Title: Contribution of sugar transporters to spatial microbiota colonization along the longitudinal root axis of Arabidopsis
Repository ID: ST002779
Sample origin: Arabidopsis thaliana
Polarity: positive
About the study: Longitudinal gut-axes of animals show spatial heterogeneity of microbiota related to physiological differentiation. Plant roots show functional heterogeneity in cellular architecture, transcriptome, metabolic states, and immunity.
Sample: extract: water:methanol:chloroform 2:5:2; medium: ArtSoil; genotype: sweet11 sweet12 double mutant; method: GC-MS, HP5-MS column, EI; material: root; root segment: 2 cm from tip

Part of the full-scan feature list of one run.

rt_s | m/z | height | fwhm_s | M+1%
491 | 101.0 | 2.6e3 | 2 | -
491 | 186.0 | 6.2e3 | 2 | 19
491 | 157.0 | 2.6e3 | 2 | -
491 | 155.0 | 2.4e3 | 2 | -
491 | 86.0 | 2.4e3 | 2 | -
491 | 64.0 | 3.0e3 | 2 | -
491 | 174.1 | 1.1e4 | 2 | -
492 | 209.0 | 2.2e3 | 2 | -
493 | 96.0 | 2.0e3 | 2 | -
494 | 221.0 | 3.2e3 | 1 | 27
495 | 100.0 | 5.9e3 | 4 | -
495 | 144.0 | 3.3e3 | 2 | -
496 | 248.0 | 5.4e3 | 2 | 26
497 | 106.0 | 1.4e4 | 2 | -
497 | 103.0 | 1.3e4 | 2 | 16
497 | 101.0 | 9.1e3 | 2 | -
497 | 191.1 | 5.0e3 | 2 | 22
497 | 89.0 | 3.8e3 | 3 | -
497 | 145.0 | 3.4e3 | 2 | -
497 | 61.0 | 2.4e3 | 2 | -
497 | 88.0 | 3.9e3 | 2 | -
497 | 115.0 | 3.5e3 | 2 | -
497 | 205.0 | 2.4e3 | 2 | -
497 | 95.0 | 2.3e3 | 2 | -
499 | 98.0 | 2.9e3 | 2 | -
499 | 231.0 | 2.6e3 | 1 | 22
499 | 194.0 | 5.8e3 | 1 | 23
499 | 136.0 | 5.6e3 | 1 | -
499 | 189.0 | 3.2e3 | 2 | -
500 | 210.9 | 2.4e3 | 2 | -
500 | 137.0 | 2.0e3 | 2 | -
500 | 110.0 | 1.6e4 | 2 | 6
500 | 336.0 | 9.6e3 | 1 | 20
500 | 241.0 | 4.9e3 | 2 | -
500 | 227.0 | 2.8e3 | 1 | -
500 | 242.0 | 2.7e3 | 1 | -
502 | 144.0 | 2.0e3 | 2 | -
502 | 217.0 | 5.2e3 | 1 | 25
505 | 190.1 | 7.1e3 | 2 | -
505 | 80.1 | 2.9e3 | 10 | -
506 | 114.0 | 3.2e3 | 2 | -
506 | 113.0 | 2.5e3 | 2 | -
506 | 100.1 | 7.0e3 | 2 | -
506 | 158.0 | 3.6e3 | 2 | -
506 | 119.0 | 1.9e3 | 5 | -
507 | 133.0 | 5.7e3 | 2 | -
507 | 146.1 | 4.5e3 | 2 | -
507 | 115.0 | 3.8e3 | 3 | -
507 | 159.0 | 2.9e3 | 2 | -
507 | 80.9 | 2.0e3 | 3 | -
507 | 144.0 | 4.8e3 | 2 | -
507 | 219.0 | 3.3e3 | 1 | 21
507 | 113.1 | 2.3e3 | 3 | -
507 | 234.0 | 2.3e3 | 1 | 23
507 | 85.0 | 3.9e3 | 2 | -
508 | 145.0 | 4.0e3 | 1 | -
508 | 67.0 | 2.8e3 | 3 | -
508 | 129.0 | 6.4e3 | 3 | -
508 | 61.0 | 2.1e3 | 3 | -
508 | 157.1 | 2.9e3 | 2 | -
509 | 228.1 | 1.4e4 | 1 | 18
509 | 70.0 | 3.2e3 | 2 | -
509 | 98.0 | 2.9e3 | 2 | -
510 | 125.1 | 2.3e3 | 2 | -
510 | 97.0 | 2.2e3 | 2 | -
510 | 171.0 | 3.8e3 | 2 | -
510 | 211.0 | 2.3e3 | 2 | 22
511 | 186.0 | 5.6e3 | 2 | 15
511 | 82.0 | 2.2e3 | 2 | -
514 | 132.0 | 4.6e3 | 2 | -
514 | 158.0 | 2.9e3 | 2 | -
514 | 262.1 | 1.7e4 | 1 | 27
514 | 114.1 | 8.4e3 | 2 | -
514 | 172.1 | 7.5e3 | 2 | -
514 | 117.0 | 6.2e3 | 2 | -
514 | 188.0 | 5.3e3 | 2 | -
514 | 119.0 | 3.2e3 | 2 | -
514 | 115.0 | 3.3e3 | 2 | -
514 | 116.0 | 3.2e3 | 2 | -
514 | 144.0 | 2.5e3 | 2 | -
515 | 259.0 | 4.2e3 | 1 | 29
515 | 189.0 | 2.8e3 | 2 | -
515 | 89.0 | 2.1e3 | 2 | -
515 | 128.0 | 2.6e3 | 2 | -
515 | 180.0 | 2.9e3 | 1 | -
517 | 201.1 | 2.3e3 | 2 | -
517 | 102.0 | 9.0e3 | 2 | -
517 | 232.1 | 8.3e3 | 1 | -
517 | 100.1 | 5.4e3 | 2 | -
517 | 260.1 | 5.1e3 | 1 | 26
517 | 142.0 | 3.3e3 | 1 | -
517 | 233.1 | 2.5e3 | 2 | -
517 | 170.1 | 2.2e3 | 1 | -
519 | 173.1 | 6.8e3 | 1 | 20
519 | 128.0 | 5.0e3 | 2 | -
519 | 156.0 | 4.5e3 | 2 | -
519 | 99.0 | 3.0e3 | 3 | -
519 | 98.0 | 2.3e3 | 3 | -
519 | 84.1 | 4.0e3 | 4 | -
519 | 155.0 | 1.9e3 | 3 | -
519 | 204.1 | 1.4e4 | 1 | -
519 | 126.0 | 7.2e3 | 3 | -
519 | 293.1 | 3.8e3 | 2 | -
519 | 203.0 | 1.2e4 | 2 | -
519 | 129.1 | 1.1e4 | 2 | -
519 | 217.1 | 5.4e3 | 2 | -
519 | 171.0 | 1.9e3 | 3 | -
519 | 89.0 | 1.3e4 | 2 | -
519 | 85.1 | 1.2e4 | 2 | -
519 | 175.0 | 9.6e3 | 2 | -
519 | 70.0 | 7.9e3 | 2 | -
519 | 101.0 | 7.6e3 | 2 | -
519 | 373.1 | 7.4e3 | 2 | 34
519 | 359.0 | 3.0e3 | 1 | 24
520 | 61.0 | 1.7e4 | 2 | 8
520 | 87.0 | 1.7e4 | 2 | -
520 | 178.0 | 1.6e4 | 2 | -
520 | 107.0 | 1.5e4 | 2 | 13
520 | 239.0 | 1.5e4 | 2 | 24
520 | 123.0 | 1.4e4 | 2 | 10
520 | 145.0 | 1.4e4 | 2 | -
520 | 116.0 | 1.4e4 | 2 | -
520 | 71.1 | 1.3e4 | 2 | -
520 | 180.0 | 1.3e4 | 2 | -
520 | 104.0 | 1.2e4 | 2 | -
520 | 176.0 | 8.6e3 | 2 | -
520 | 113.0 | 7.7e3 | 2 | -
520 | 91.0 | 7.5e3 | 2 | -
520 | 89.9 | 6.4e3 | 2 | -
520 | 106.0 | 5.6e3 | 2 | -
520 | 139.0 | 5.5e3 | 2 | -
520 | 88.0 | 3.4e3 | 2 | -
520 | 94.9 | 2.2e3 | 3 | -
520 | 162.0 | 2.1e3 | 2 | -
520 | 120.0 | 1.3e4 | 2 | -
520 | 161.0 | 7.1e3 | 2 | -
520 | 387.1 | 6.5e3 | 1 | 42
520 | 224.1 | 6.3e3 | 2 | -
520 | 241.0 | 5.2e3 | 2 | -
520 | 237.0 | 5.0e3 | 1 | 27
520 | 143.0 | 3.9e3 | 2 | -
520 | 93.0 | 3.0e3 | 3 | -
520 | 96.0 | 2.8e3 | 3 | -
520 | 295.0 | 2.5e3 | 2 | -
520 | 311.1 | 2.4e3 | 2 | -
520 | 112.0 | 1.9e3 | 2 | -
520 | 297.1 | 8.8e3 | 2 | -
520 | 252.0 | 3.6e3 | 2 | -
520 | 83.0 | 2.7e3 | 3 | -
520 | 97.0 | 2.5e3 | 3 | -
520 | 281.0 | 2.1e3 | 2 | -
520 | 312.0 | 1.9e3 | 2 | -
520 | 92.0 | 2.0e3 | 2 | -
522 | 224.0 | 2.8e3 | 2 | -
522 | 254.0 | 2.7e3 | 2 | -
522 | 238.0 | 2.3e3 | 2 | -
522 | 217.1 | 2.0e3 | 2 | -
523 | 286.0 | 4.4e3 | 1 | 32
523 | 146.1 | 8.3e3 | 2 | -
523 | 144.0 | 3.8e3 | 1 | -
524 | 101.0 | 1.8e4 | 2 | 15
524 | 116.0 | 1.1e4 | 2 | -
524 | 115.0 | 4.1e3 | 2 | -
524 | 85.0 | 3.5e3 | 2 | -
524 | 99.0 | 2.9e3 | 3 | -
524 | 145.0 | 2.8e3 | 2 | -
524 | 142.0 | 2.7e3 | 2 | -
525 | 164.9 | 2.5e3 | 2 | -
525 | 155.0 | 1.2e4 | 2 | 10
525 | 120.9 | 1.9e3 | 2 | -
525 | 181.0 | 1.6e4 | 2 | 11
525 | 171.0 | 9.8e3 | 2 | -
525 | 163.0 | 5.4e3 | 2 | 11
525 | 136.9 | 4.4e3 | 2 | 16
525 | 143.0 | 2.1e3 | 3 | -
526 | 83.0 | 2.4e3 | 2 | -
526 | 228.0 | 2.0e3 | 1 | -
527 | 198.0 | 2.8e3 | 1 | -
527 | 68.0 | 2.5e3 | 2 | -
527 | 211.0 | 4.6e3 | 2 | 23
527 | 185.0 | 1.9e3 | 3 | -
528 | 183.0 | 1.7e4 | 2 | -
528 | 341.0 | 2.6e3 | 1 | -
529 | 231.1 | 9.4e3 | 1 | 22
530 | 136.0 | 1.0e4 | 2 | -
530 | 106.0 | 6.9e3 | 2 | -
530 | 137.0 | 2.2e3 | 2 | -
531 | 173.0 | 3.5e3 | 2 | -
532 | 129.0 | 4.8e3 | 2 | -
532 | 118.0 | 3.7e3 | 2 | -
532 | 101.0 | 2.5e3 | 2 | -
532 | 130.1 | 1.7e4 | 2 | -
532 | 219.1 | 1.6e4 | 1 | -
532 | 146.1 | 7.7e3 | 2 | -
532 | 74.1 | 7.4e3 | 2 | -
532 | 100.0 | 7.2e3 | 2 | -
532 | 232.1 | 5.8e3 | 2 | 28
532 | 132.0 | 5.2e3 | 2 | -
532 | 116.1 | 2.1e3 | 4 | -
532 | 119.0 | 2.1e3 | 2 | -
532 | 80.9 | 2.0e3 | 3 | -
532 | 220.1 | 4.5e3 | 1 | -
532 | 86.0 | 2.3e3 | 2 | -
532 | 260.1 | 2.3e3 | 1 | 24
533 | 183.0 | 2.3e3 | 2 | -
534 | 115.0 | 5.6e3 | 2 | -
534 | 216.1 | 2.8e3 | 2 | -
535 | 429.0 | 2.1e3 | 2 | 34
536 | 341.0 | 3.8e3 | 1 | 28
536 | 156.1 | 3.2e3 | 1 | -
540 | 117.0 | 5.9e3 | 4 | -
541 | 86.0 | 8.2e3 | 2 | -
541 | 276.1 | 6.0e3 | 1 | 26
541 | 100.0 | 5.2e3 | 1 | -
541 | 250.1 | 2.2e3 | 1 | 23
542 | 248.1 | 1.6e4 | 2 | -
542 | 249.1 | 4.8e3 | 2 | -
542 | 133.0 | 6.9e3 | 3 | -
542 | 172.0 | 9.6e3 | 1 | -
542 | 129.0 | 5.8e3 | 2 | -
542 | 173.0 | 5.3e3 | 2 | -
542 | 116.0 | 4.0e3 | 1 | -
542 | 218.1 | 2.7e3 | 2 | -
542 | 61.0 | 2.1e3 | 2 | -
543 | 183.0 | 8.4e3 | 1 | -
543 | 109.0 | 3.4e3 | 1 | -
543 | 156.1 | 2.4e3 | 2 | -
543 | 111.0 | 2.6e3 | 2 | -
546 | 207.0 | 8.5e3 | 2 | 25
546 | 345.0 | 3.4e3 | 1 | 26
546 | 248.9 | 2.0e3 | 2 | -
546 | 311.0 | 3.6e3 | 1 | 30
546 | 191.0 | 3.1e3 | 2 | -
546 | 266.9 | 3.1e3 | 1 | -
546 | 209.0 | 2.7e3 | 2 | 20
546 | 413.1 | 2.6e3 | 1 | -
546 | 250.9 | 2.4e3 | 2 | -
546 | 192.9 | 2.2e3 | 2 | 21
546 | 240.0 | 2.5e3 | 2 | 26
547 | 116.0 | 4.9e3 | 1 | -
548 | 71.1 | 6.2e3 | 2 | -
548 | 85.0 | 4.5e3 | 2 | -
548 | 113.1 | 4.1e3 | 1 | -
548 | 83.0 | 2.5e3 | 2 | -
549 | 254.1 | 6.6e3 | 2 | 24
549 | 203.1 | 2.3e3 | 2 | -
549 | 239.0 | 2.8e3 | 1 | -
549 | 185.0 | 2.0e3 | 2 | -
549 | 136.0 | 1.9e3 | 2 | -
549 | 180.0 | 4.3e3 | 1 | 19
553 | 199.0 | 2.5e3 | 2 | -
553 | 97.0 | 2.1e3 | 2 | -
553 | 183.0 | 2.3e3 | 2 | -
555 | 71.0 | 2.2e3 | 4 | -
556 | 144.0 | 2.9e3 | 2 | -
556 | 179.0 | 2.9e3 | 2 | -
556 | 129.1 | 2.4e3 | 2 | -
556 | 202.0 | 1.9e3 | 1 | 24
556 | 227.0 | 6.8e3 | 1 | 18
557 | 189.1 | 1.4e4 | 2 | 23
557 | 292.1 | 1.1e4 | 1 | 31
557 | 133.0 | 5.4e3 | 2 | -
557 | 205.0 | 4.9e3 | 2 | 17
557 | 102.0 | 3.9e3 | 2 | -
557 | 307.1 | 2.5e3 | 2 | 24
557 | 87.0 | 1.9e3 | 4 | -
557 | 103.0 | 1.2e4 | 2 | 12
557 | 183.0 | 1.9e3 | 2 | -
558 | 117.0 | 1.2e4 | 2 | -
558 | 101.1 | 9.9e3 | 2 | -
558 | 116.1 | 9.8e3 | 1 | -
558 | 119.0 | 4.0e3 | 2 | 15
558 | 118.0 | 2.2e3 | 4 | -
558 | 85.0 | 2.8e3 | 3 | -
558 | 89.0 | 2.2e3 | 2 | -
558 | 341.0 | 2.4e3 | 1 | 32
559 | 222.0 | 2.8e3 | 1 | 16
560 | 174.1 | 5.6e3 | 1 | -
560 | 86.0 | 4.7e3 | 2 | -
560 | 100.0 | 3.2e3 | 6 | -
560 | 285.1 | 1.0e4 | 1 | 23
560 | 227.0 | 2.7e3 | 1 | 24
561 | 113.0 | 2.7e3 | 2 | -
561 | 257.0 | 1.9e3 | 2 | -
561 | 241.1 | 1.2e4 | 1 | 26
561 | 255.1 | 6.7e3 | 1 | -
561 | 256.1 | 6.0e3 | 1 | -
561 | 99.0 | 5.7e3 | 2 | -
563 | 245.1 | 1.8e4 | 2 | 23
563 | 143.0 | 3.0e3 | 2 | -
565 | 129.0 | 2.7e3 | 2 | -
567 | 221.1 | 1.2e4 | 2 | 22
567 | 281.0 | 6.9e3 | 2 | 27
567 | 355.0 | 5.5e3 | 2 | -
567 | 267.0 | 5.1e3 | 2 | -
567 | 443.2 | 4.2e3 | 2 | -
567 | 444.1 | 2.4e3 | 1 | -
568 | 356.0 | 2.3e3 | 2 | -
568 | 217.1 | 3.0e3 | 2 | 24
570 | 119.0 | 2.3e3 | 2 | -
571 | 132.0 | 1.3e4 | 1 | -
571 | 171.1 | 3.2e3 | 2 | -
571 | 187.1 | 2.6e3 | 2 | 22
571 | 82.1 | 1.2e4 | 1 | -
571 | 81.1 | 7.7e3 | 2 | -
571 | 89.1 | 6.0e3 | 3 | -
571 | 143.0 | 2.2e3 | 2 | -
571 | 185.1 | 1.9e3 | 2 | -
571 | 95.1 | 1.6e4 | 1 | -
571 | 70.1 | 1.5e4 | 1 | -
571 | 110.1 | 1.5e4 | 1 | -
571 | 96.1 | 1.4e4 | 1 | -
571 | 67.0 | 7.5e3 | 1 | -
571 | 157.1 | 7.3e3 | 2 | 21
571 | 86.1 | 4.8e3 | 2 | -
571 | 153.1 | 2.4e3 | 2 | -
571 | 141.0 | 1.9e3 | 1 | -
572 | 100.1 | 4.0e3 | 2 | -
572 | 88.0 | 3.0e3 | 3 | -
572 | 240.0 | 2.9e3 | 1 | -
572 | 101.0 | 4.5e3 | 2 | -
572 | 61.0 | 2.7e3 | 2 | -
573 | 241.1 | 1.6e4 | 2 | 25
573 | 256.0 | 4.7e3 | 2 | 28
576 | 193.0 | 1.4e4 | 2 | 16
576 | 119.0 | 1.0e4 | 2 | 11
576 | 91.0 | 4.6e3 | 2 | -
576 | 208.0 | 4.5e3 | 2 | -
576 | 216.1 | 1.6e4 | 1 | -
576 | 117.0 | 1.3e4 | 1 | -
576 | 132.0 | 1.0e4 | 1 | -
576 | 101.0 | 9.5e3 | 1 | -
576 | 72.1 | 6.9e3 | 2 | -
576 | 102.0 | 4.2e3 | 2 | -
576 | 86.0 | 3.0e3 | 2 | -
576 | 118.0 | 2.8e3 | 2 | -
576 | 135.0 | 2.8e3 | 2 | -
576 | 158.0 | 2.5e3 | 1 | -
576 | 175.0 | 2.0e3 | 2 | -
576 | 114.1 | 1.1e4 | 1 | -
576 | 103.0 | 8.6e3 | 2 | -
576 | 190.1 | 8.1e3 | 1 | -
576 | 217.1 | 6.7e3 | 2 | -
576 | 115.0 | 6.5e3 | 1 | -
576 | 174.0 | 6.4e3 | 2 | -
576 | 191.0 | 4.6e3 | 2 | -
576 | 172.0 | 3.9e3 | 2 | -
576 | 163.1 | 3.9e3 | 1 | -
576 | 89.0 | 3.4e3 | 2 | -
576 | 85.0 | 3.1e3 | 2 | -
576 | 144.0 | 2.9e3 | 2 | -
576 | 70.0 | 2.9e3 | 2 | -
576 | 88.0 | 2.3e3 | 2 | -
576 | 129.0 | 2.2e3 | 2 | -
576 | 202.0 | 2.1e3 | 2 | -
576 | 173.1 | 2.1e3 | 2 | -
576 | 61.0 | 2.0e3 | 2 | -
579 | 84.0 | 2.3e3 | 2 | -
579 | 230.1 | 6.1e3 | 2 | -
579 | 231.0 | 2.0e3 | 1 | -
579 | 221.1 | 3.9e3 | 2 | 26
579 | 281.0 | 2.3e3 | 2 | -
583 | 202.0 | 3.1e3 | 1 | -
583 | 100.0 | 2.7e3 | 2 | -
586 | 247.1 | 3.9e3 | 1 | 19
586 | 101.0 | 2.9e3 | 2 | -
586 | 116.0 | 2.1e3 | 2 | -
586 | 217.0 | 2.1e3 | 2 | -
586 | 198.0 | 2.1e3 | 1 | -
588 | 136.1 | 2.5e3 | 2 | 16
588 | 95.0 | 1.9e3 | 2 | -
589 | 240.0 | 5.2e3 | 2 | 25
589 | 281.0 | 2.6e3 | 2 | -
589 | 221.1 | 4.5e3 | 2 | -
589 | 234.1 | 1.9e3 | 1 | 25
589 | 117.0 | 8.5e3 | 2 | -
589 | 306.1 | 3.7e3 | 1 | 27
590 | 145.1 | 9.4e3 | 2 | -
590 | 111.1 | 4.2e3 | 2 | 16
590 | 303.1 | 1.9e3 | 1 | 31
590 | 143.0 | 3.3e3 | 3 | -
592 | 217.1 | 2.2e3 | 2 | -
594 | 202.1 | 1.8e4 | 1 | -
594 | 130.0 | 1.7e4 | 2 | -
594 | 133.0 | 1.5e4 | 2 | -
594 | 132.0 | 1.1e4 | 2 | -
594 | 102.1 | 9.1e3 | 1 | -
594 | 114.1 | 7.5e3 | 2 | -
594 | 103.0 | 6.3e3 | 2 | -
594 | 115.0 | 5.2e3 | 2 | -
594 | 160.0 | 3.3e3 | 2 | -
594 | 158.0 | 2.8e3 | 2 | -
594 | 216.0 | 2.5e3 | 2 | -
594 | 276.1 | 2.4e3 | 1 | 31
594 | 163.0 | 2.1e3 | 2 | -
594 | 248.0 | 2.1e3 | 1 | -
594 | 150.0 | 2.0e3 | 2 | -
594 | 131.0 | 1.8e4 | 2 | -
594 | 320.1 | 1.6e4 | 1 | 30
594 | 204.1 | 8.1e3 | 1 | -
